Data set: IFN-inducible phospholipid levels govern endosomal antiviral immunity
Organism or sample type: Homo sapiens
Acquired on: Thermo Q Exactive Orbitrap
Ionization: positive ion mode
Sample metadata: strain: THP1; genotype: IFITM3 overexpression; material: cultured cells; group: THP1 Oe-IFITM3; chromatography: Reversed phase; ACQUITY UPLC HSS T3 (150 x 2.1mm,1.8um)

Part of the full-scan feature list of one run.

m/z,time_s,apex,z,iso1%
140.107,694,2.0e4,-,-
141.185,694,1.9e4,-,-
163.148,694,1.8e4,-,-
682.615,694,1.7e4,-,-
921.742,695,4.6e5,1,62
832.738,695,4.4e5,1,56
885.673,695,3.0e5,1,60
197.081,695,2.8e5,-,-
901.647,695,1.4e5,1,75
964.812,695,7.8e4,-,-
937.797,695,6.1e4,-,-
1074.912,695,3.1e4,-,-
185.173,695,2.8e4,-,-
724.681,695,2.5e4,-,-
205.086,695,2.0e4,-,-
284.295,695,1.9e4,-,-
858.754,696,3.9e5,1,69
972.802,696,3.7e4,1,76
750.697,696,3.5e4,1,37
160.097,696,2.7e4,-,-
141.092,696,2.3e4,-,-
387.180,696,2.1e4,-,-
185.192,696,2.0e4,-,-
183.178,696,2.0e4,-,-
884.769,696,2.7e5,1,62
799.678,696,6.4e4,1,59
693.675,696,5.3e4,-,-
495.440,696,3.6e4,-,-
927.739,696,2.6e4,-,-
710.702,696,2.3e4,-,-
141.148,696,1.6e4,-,-
825.693,698,1.1e5,1,41
841.667,698,6.9e4,1,58
521.456,698,6.6e4,-,-
815.652,698,3.8e4,-,-
890.778,698,3.3e4,1,80
155.175,698,1.7e4,-,-
161.154,698,1.7e4,-,-
683.600,698,1.8e5,-,-
851.709,698,1.3e5,1,40
832.697,698,7.9e4,-,-
867.682,698,6.7e4,1,59
359.240,698,6.5e4,-,-
878.816,698,6.2e4,1,71
904.832,698,6.1e4,1,61
776.712,698,4.4e4,-,-
974.816,698,4.2e4,1,80
173.128,698,3.9e4,-,-
963.811,698,3.5e4,-,-
547.472,698,3.3e4,-,-
441.261,698,3.2e4,-,-
210.197,698,2.7e4,-,-
238.228,698,2.7e4,-,-
656.619,698,2.6e4,-,-
902.757,698,2.5e4,-,-
591.429,698,2.2e4,-,-
267.172,698,2.1e4,-,-
401.341,698,2.1e4,-,-
136.087,698,1.9e4,-,-
655.643,698,1.5e4,-,-
142.123,699,3.9e5,-,-
913.799,699,2.8e5,-,-
948.800,699,2.1e5,1,67
184.170,699,2.0e5,-,-
910.784,699,1.3e5,1,63
185.165,699,1.2e5,-,-
877.725,699,1.1e5,1,54
158.154,699,8.0e4,-,-
893.698,699,7.8e4,1,55
375.214,699,5.6e4,-,-
916.793,699,3.5e4,1,65
930.849,699,3.4e4,-,-
425.287,699,3.3e4,-,-
573.487,699,3.2e4,-,-
942.807,699,3.0e4,-,-
202.180,699,2.7e4,-,-
764.713,699,2.4e4,-,-
1032.864,699,1.7e4,-,-
150.128,699,1.6e4,-,-
939.811,700,2.0e5,1,72
903.739,700,1.1e5,1,51
936.800,700,6.5e4,-,-
224.212,700,6.5e4,-,-
919.715,700,5.9e4,1,64
956.865,700,4.0e4,1,66
802.727,700,3.1e4,1,73
316.212,700,1.7e4,-,-
143.145,701,3.5e4,-,-
948.856,701,2.9e4,-,-
962.826,701,2.8e4,-,-
839.709,701,3.2e4,-,-
409.383,703,9.7e4,1,32
854.762,703,4.2e4,1,65
828.745,703,4.1e4,-,-
143.126,703,3.6e4,-,-
929.753,703,3.2e4,-,-
945.731,703,2.5e4,-,-
936.857,703,2.3e4,-,-
723.508,703,1.9e4,-,-
904.777,703,1.8e4,-,-
943.812,703,1.6e4,-,-
950.816,703,4.7e5,1,67
778.728,703,1.3e5,1,55
752.712,703,1.2e5,1,54
965.827,703,6.4e4,1,54
141.133,703,5.9e4,-,-
130.123,703,5.4e4,-,-
726.696,703,4.6e4,-,-
708.664,703,3.7e4,1,72
906.792,703,3.2e4,-,-
668.656,703,3.0e4,-,-
145.133,703,2.6e4,-,-
991.843,703,2.5e4,-,-
433.331,703,2.1e4,-,-
912.800,704,2.5e5,-,-
367.336,704,1.7e5,1,31
869.699,704,1.4e5,1,58
853.725,704,1.2e5,1,47
872.710,704,8.2e4,1,53
827.709,704,6.2e4,-,-
843.684,704,5.1e4,-,-
141.128,704,4.8e4,-,-
816.742,704,3.2e4,-,-
227.206,704,2.6e4,-,-
182.165,704,2.2e4,-,-
138.091,704,2.0e4,-,-
126.092,704,1.9e4,-,-
200.164,704,1.8e4,-,-
280.162,704,1.7e4,-,-
549.487,705,2.1e5,1,36
575.503,705,1.9e5,1,35
932.863,705,9.6e4,1,78
804.743,705,8.3e4,1,58
523.471,705,7.9e4,1,36
976.832,705,7.5e4,1,56
199.180,705,6.6e4,-,-
918.847,705,5.9e4,1,58
906.847,705,5.6e4,-,-
918.807,705,4.5e4,1,70
944.824,705,3.8e4,1,74
209.081,705,3.7e4,-,-
1000.887,705,2.8e4,-,-
1026.902,705,2.8e4,-,-
892.832,705,2.7e4,-,-
842.759,705,2.1e4,-,-
810.556,705,2.0e4,-,-
941.826,706,4.3e5,1,67
895.714,706,1.7e5,1,54
879.740,706,1.5e5,1,50
601.518,706,1.2e5,1,45
905.754,706,1.2e5,1,47
958.879,706,9.0e4,1,73
938.815,706,7.9e4,-,-
155.149,706,6.8e4,-,-
944.865,706,6.3e4,1,67
970.881,706,4.6e4,1,51
901.709,706,3.6e4,-,-
136.112,706,3.1e4,-,-
142.144,706,3.1e4,-,-
932.809,706,2.7e4,-,-
218.694,706,2.4e4,-,-
1052.918,706,1.7e4,-,-
255.232,706,1.7e4,-,-
227.175,706,1.6e4,-,-
921.729,706,1.2e5,1,76
133.068,706,6.9e4,-,-
766.728,706,6.2e4,1,40
984.896,706,5.5e4,1,65
901.896,706,4.3e4,-,-
682.670,706,2.9e4,-,-
196.181,706,2.6e4,-,-
225.197,706,2.0e4,-,-
971.842,706,1.9e4,-,-
970.840,706,1.8e4,-,-
199.208,706,1.8e4,-,-
190.159,706,1.5e4,-,-
142.123,708,3.9e5,-,-
138.128,708,1.4e5,-,-
198.185,708,9.7e4,-,-
967.842,708,8.6e4,1,65
155.148,708,8.2e4,-,-
141.133,708,6.0e4,-,-
883.714,708,5.4e4,1,47
947.744,708,2.9e4,-,-
127.118,708,2.7e4,-,-
679.481,708,2.2e4,-,-
195.123,708,1.8e4,-,-
830.758,708,9.8e4,1,55
142.136,708,6.7e4,-,-
563.503,708,6.0e4,1,32
212.201,708,5.8e4,-,-
880.778,708,5.4e4,1,60
589.519,708,3.5e4,-,-
226.217,708,3.5e4,-,-
537.488,708,3.1e4,-,-
931.770,708,3.0e4,-,-
216.179,708,1.9e4,-,-
197.197,708,1.9e4,-,-
211.193,708,1.7e4,-,-
252.243,708,1.6e4,-,-
952.830,709,4.1e5,1,66
856.774,709,1.4e5,1,67
978.846,709,7.0e4,1,67
867.739,709,4.5e4,-,-
792.743,709,4.4e4,-,-
547.403,709,1.7e4,-,-
882.793,710,1.3e5,1,57
908.808,710,1.2e5,-,-
935.826,710,2.5e4,-,-
780.743,711,4.0e5,1,58
754.727,711,1.1e5,1,51
940.832,711,8.5e4,-,-
507.477,711,6.1e4,1,47
481.461,711,6.1e4,-,-
844.774,711,5.7e4,1,64
818.758,711,5.1e4,1,64
763.717,711,3.5e4,-,-
696.686,711,3.0e4,-,-
806.758,711,3.0e5,1,63
183.182,711,3.4e4,-,-
972.854,711,2.7e4,-,-
355.288,711,2.6e4,-,-
161.154,711,2.1e4,-,-
139.131,711,1.9e4,-,-
186.168,711,1.7e4,-,-
577.518,712,4.6e5,1,43
603.534,712,4.6e5,1,39
825.772,712,3.4e5,1,31
832.774,712,3.0e5,1,57
135.084,712,2.4e5,-,-
897.730,712,2.3e5,1,70
960.895,712,2.0e5,1,67
923.745,712,1.8e5,1,71
907.771,712,1.7e5,1,50
881.756,712,1.6e5,-,-
986.912,712,1.2e5,1,81
946.880,712,1.1e5,1,71
972.900,712,8.6e4,1,67
551.503,712,7.9e4,1,50
934.879,712,7.3e4,1,80
157.161,712,5.7e4,-,-
163.169,712,5.4e4,-,-
160.133,712,4.8e4,-,-
871.713,712,4.6e4,-,-
219.198,712,4.1e4,-,-
946.841,712,4.0e4,1,74
855.740,712,3.9e4,-,-
934.824,712,3.7e4,-,-
225.701,712,3.5e4,-,-
870.789,712,3.5e4,1,44
211.217,712,3.2e4,-,-
896.806,712,2.9e4,1,60
920.861,712,2.9e4,1,81
1028.917,712,2.9e4,1,77
973.855,712,2.8e4,-,-
903.699,712,2.5e4,-,-
163.133,712,2.5e4,-,-
146.118,712,2.5e4,-,-
225.952,712,2.2e4,-,-
1014.904,712,2.1e4,-,-
219.448,712,2.1e4,-,-
926.750,712,2.0e4,-,-
1054.937,712,2.0e4,-,-
1000.888,712,1.9e4,1,93
313.143,712,1.9e4,-,-
183.078,712,1.8e4,-,-
392.287,712,1.8e4,-,-
242.248,712,1.6e4,-,-
128.127,713,3.2e5,-,-
858.790,713,3.1e5,-,-
909.812,713,7.9e4,-,-
152.143,713,3.3e4,-,-
1012.887,713,2.2e4,-,-
414.321,713,2.1e4,-,-
629.551,713,2.0e4,-,-
265.252,713,1.8e4,-,-
448.350,713,1.7e4,-,-
954.847,714,3.0e5,1,64
969.858,714,8.1e4,1,59
213.196,714,4.0e4,-,-
768.743,714,3.5e4,-,-
227.212,714,1.9e4,-,-
933.786,714,1.7e4,-,-
495.476,714,1.5e4,-,-
820.774,714,1.4e5,-,-
794.758,714,1.1e5,1,61
980.861,714,7.2e4,1,70
249.185,714,1.9e4,-,-
949.760,714,1.8e4,-,-
838.785,716,2.7e5,1,59
859.795,716,2.0e5,-,-
591.534,716,5.0e4,1,39
911.750,716,4.4e4,-,-
1006.878,716,2.3e4,1,66
240.181,716,2.3e4,-,-
168.149,716,1.6e4,-,-
910.821,716,3.4e5,1,71
884.806,716,2.6e5,1,62
942.847,716,1.0e5,-,-
936.838,716,7.9e4,1,61
872.806,716,4.8e4,1,55
895.772,716,3.9e4,1,68
961.825,716,2.3e4,-,-
899.819,716,2.0e4,-,-
1093.923,716,1.5e4,-,-
142.123,717,3.7e5,-,-
846.790,717,1.2e5,1,61
821.778,717,9.0e4,-,-
197.197,717,1.9e4,-,-
129.110,718,2.2e4,-,-
155.165,718,1.8e4,-,-
182.190,718,1.6e4,-,-
535.508,719,1.2e5,1,44
782.759,719,1.1e5,1,64
561.524,719,9.4e4,1,53
509.493,719,8.8e4,1,32
662.586,719,5.3e4,1,50
817.764,719,5.0e4,-,-
791.748,719,4.7e4,-,-
843.777,719,3.9e4,-,-
587.540,719,3.7e4,-,-
898.820,719,3.0e4,-,-
631.565,719,2.7e4,-,-
924.836,719,2.3e4,1,90
565.548,719,2.1e4,-,-
997.890,719,2.0e4,-,-
341.305,719,1.7e4,-,-
724.717,719,1.6e4,-,-
605.550,719,2.5e5,1,44
925.761,719,1.7e5,1,66
909.786,719,1.3e5,-,-
971.874,719,9.7e4,1,57
988.926,719,8.5e4,1,65
974.912,719,5.9e4,1,45
899.745,719,5.1e4,-,-
141.133,719,5.0e4,-,-
901.838,719,4.5e4,-,-
883.773,719,3.8e4,1,54
951.778,719,3.2e4,-,-
127.118,719,2.2e4,-,-
935.803,719,2.1e4,-,-
141.185,719,1.9e4,-,-
284.295,719,1.8e4,-,-
927.850,719,1.6e4,-,-
886.821,721,2.9e5,1,55
956.863,721,2.6e5,1,64
160.170,721,4.7e4,-,-
579.535,721,3.6e4,1,44
143.154,721,3.3e4,-,-
132.133,721,2.0e4,-,-
963.911,721,2.0e4,-,-
183.177,721,1.7e4,-,-
949.891,721,1.6e4,-,-
1028.919,721,1.6e4,-,-
688.602,721,1.6e5,1,49
982.879,721,9.6e4,1,68
796.774,721,6.1e4,1,58
900.741,721,5.5e4,1,58
633.581,721,2.2e4,-,-
1126.993,721,1.9e4,-,-
848.806,722,3.4e5,1,63
822.790,722,3.3e5,1,63
549.524,722,6.1e4,1,46
523.508,722,5.2e4,1,32
1008.895,722,3.7e4,1,57
155.163,722,3.1e4,-,-
141.146,722,2.7e4,-,-
902.753,722,1.9e4,-,-
944.863,723,1.2e5,-,-
874.821,723,1.0e5,1,71
127.127,723,2.9e4,-,-
868.822,723,1.7e4,-,-
1154.012,723,1.6e4,-,-
738.732,723,1.6e4,-,-
912.837,724,1.3e5,1,74
938.853,724,1.2e5,1,66
714.617,724,8.8e4,1,54
970.879,724,2.3e4,-,-
900.838,725,2.3e4,-,-
169.177,725,2.3e4,-,-
132.133,726,2.6e4,-,-
288.253,726,1.9e4,-,-
127.118,726,1.9e4,-,-
589.555,726,2.2e5,1,42
845.795,726,1.1e5,1,61
903.850,726,1.1e5,-,-
867.777,726,6.3e4,1,53
883.750,726,4.0e4,1,69
1155.024,726,1.8e4,-,-
958.879,728,4.5e5,1,70
537.524,728,2.3e5,1,40
810.790,728,1.2e5,1,54
819.779,728,9.8e4,1,64
841.761,728,5.3e4,-,-
858.731,728,3.8e4,1,50
857.736,728,2.9e4,-,-
929.865,728,2.7e4,-,-
871.810,728,2.4e4,1,61
937.819,728,1.8e4,-,-
984.895,728,1.7e5,1,69
